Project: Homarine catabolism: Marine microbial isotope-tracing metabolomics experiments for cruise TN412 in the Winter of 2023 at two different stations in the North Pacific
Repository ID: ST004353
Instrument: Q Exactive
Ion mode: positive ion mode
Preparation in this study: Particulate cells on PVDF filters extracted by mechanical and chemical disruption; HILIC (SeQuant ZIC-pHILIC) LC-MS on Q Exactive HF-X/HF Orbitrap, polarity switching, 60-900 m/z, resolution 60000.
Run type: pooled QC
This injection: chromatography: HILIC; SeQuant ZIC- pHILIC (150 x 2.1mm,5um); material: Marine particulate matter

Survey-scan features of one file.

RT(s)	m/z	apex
233	97.077	8.7e4
233	252.928	4.1e4
233	486.865	3.9e4
233	318.028	2.8e4
233	99.092	2.8e4
233	112.076	2.7e4
234	432.238	2.8e4
235	112.421	5.0e4
235	102.128	3.3e4
235	226.053	2.4e4
237	113.110	2.2e5
237	231.123	2.7e4
238	116.071	1.3e5
238	132.102	9.1e4
238	215.088	2.6e4
238	157.170	2.5e4
240	398.994	2.5e4
240	206.140	2.3e4
241	252.109	2.0e5
241	81.045	1.5e5
241	136.062	1.1e5
241	212.074	4.9e4
241	172.097	4.5e4
241	150.027	3.5e4
241	207.018	3.2e4
241	111.044	3.2e4
241	189.123	5.1e4
241	244.264	2.6e4
242	95.025	1.6e5
242	114.128	4.6e4
242	384.403	3.4e4
242	436.343	3.0e4
242	107.086	3.0e4
242	128.071	2.9e4
243	155.034	4.0e4
243	424.865	2.4e4
244	95.061	1.9e5
244	239.149	3.2e4
244	506.881	2.4e4
244	233.915	2.4e4
